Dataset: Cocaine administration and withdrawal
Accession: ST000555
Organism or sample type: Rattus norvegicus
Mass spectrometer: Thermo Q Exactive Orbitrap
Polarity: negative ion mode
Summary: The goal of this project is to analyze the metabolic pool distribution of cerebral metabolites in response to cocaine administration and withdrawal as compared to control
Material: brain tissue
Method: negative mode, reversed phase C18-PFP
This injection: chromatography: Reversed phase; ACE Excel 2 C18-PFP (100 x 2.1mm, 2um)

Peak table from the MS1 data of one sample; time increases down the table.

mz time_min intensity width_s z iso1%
375.1 3.52 1.6e4 2 - -
812.9 3.52 6.8e3 5 - -
207.1 3.53 1.2e4 2 - -
415.2 3.53 8.7e3 3 - -
414.2 3.54 6.4e3 4 - -
377.1 3.55 8.2e3 2 - -
669.0 3.56 5.2e3 1 - -
639.5 3.57 7.0e3 2 1 64
344.2 3.57 6.1e3 2 - -
304.1 3.57 5.7e3 2 1 33
375.1 3.58 1.2e4 2 1 33
372.3 3.59 6.4e3 3 - -
527.0 3.59 2.7e4 2 1 31
512.4 3.59 1.5e4 2 - -
995.5 3.59 5.8e3 7 - -
487.4 3.60 1.6e4 2 1 27
473.4 3.60 1.1e4 2 - -
474.5 3.60 8.3e3 2 1 27
489.4 3.60 6.3e3 3 - -
533.2 3.60 6.1e3 3 1 54
996.6 3.60 6.1e3 4 - -
909.0 3.61 1.3e4 2 1 50
457.2 3.62 3.6e4 2 1 23
794.4 3.62 6.6e3 2 - -
865.2 3.63 1.2e4 2 1 32
718.6 3.63 7.7e3 4 - -
995.0 3.63 7.2e3 4 - -
997.2 3.63 6.8e3 5 - -
912.8 3.63 5.7e3 3 1 74
742.3 3.63 5.4e3 4 - -
794.8 3.64 2.1e4 4 - -
970.9 3.64 5.4e3 4 1 74
267.1 3.65 5.8e3 6 - -
899.4 3.65 5.4e3 4 1 39
936.0 3.65 5.2e3 4 - -
410.3 3.66 2.4e4 3 - -
411.3 3.66 1.8e4 2 1 17
648.2 3.66 1.1e4 2 1 29
271.1 3.66 8.6e3 2 - -
937.8 3.66 7.5e3 4 1 53
926.6 3.67 2.1e4 4 - -
938.2 3.67 9.2e3 5 - -
968.8 3.67 6.2e3 5 - -
836.4 3.67 5.4e3 4 - -
927.6 3.68 2.0e4 4 - -
903.5 3.68 1.3e4 3 1 41
408.2 3.68 1.1e4 2 - -
669.1 3.68 1.0e4 2 1 53
836.8 3.68 1.0e4 2 - -
428.3 3.68 8.9e3 5 - -
979.2 3.68 7.2e3 4 - -
405.2 3.68 7.1e3 3 - -
195.1 3.68 6.3e3 5 - -
953.1 3.68 6.0e3 5 - -
143.1 3.69 1.6e4 4 - -
197.1 3.69 7.8e3 3 - -
575.3 3.70 8.4e3 4 - -
325.2 3.70 6.4e3 2 - -
890.3 3.73 8.3e3 5 1 54
879.2 3.73 3.0e4 2 1 50
932.2 3.73 7.8e3 5 1 57
931.6 3.74 6.5e3 4 - -
997.8 3.75 4.2e4 4 1 39
241.1 3.75 2.3e4 2 1 22
905.2 3.75 8.9e3 3 1 49
974.9 3.75 5.2e3 5 - -
341.2 3.77 5.2e3 3 - -
851.2 3.77 1.1e4 5 1 24
974.2 3.78 3.7e4 5 1 20
850.7 3.78 1.3e4 2 - -
872.4 3.78 7.7e3 2 - -
299.2 3.78 6.1e3 3 - -
884.3 3.78 5.8e3 3 - -
941.2 3.78 5.7e3 6 - -
991.2 3.79 1.8e4 4 1 42
985.4 3.79 1.2e4 4 - -
984.4 3.79 9.9e3 6 - -
330.2 3.79 7.2e3 2 - -
645.7 3.79 6.1e3 4 - -
940.8 3.79 5.7e3 4 - -
973.7 3.80 3.5e4 3 - -
984.8 3.80 1.8e4 3 - -
789.4 3.81 5.9e3 2 1 55
228.2 3.83 2.0e4 2 - -
479.2 3.83 1.3e4 2 1 28
501.1 3.83 7.4e3 2 - -
621.3 3.83 7.4e3 2 1 62
281.2 3.83 1.3e4 4 - -
439.2 3.83 5.3e3 7 - -
494.3 3.84 1.1e4 2 1 36
348.2 3.84 5.7e3 4 - -
249.1 3.85 7.3e3 3 - -
601.3 3.85 6.6e3 4 - -
998.8 3.86 3.9e4 4 1 55
364.2 3.86 1.2e4 3 1 27
363.1 3.86 1.0e4 2 - -
570.3 3.87 1.8e4 2 1 33
317.2 3.87 1.4e4 2 - -
809.1 3.87 5.6e3 4 - -
346.1 3.88 1.6e4 2 1 26
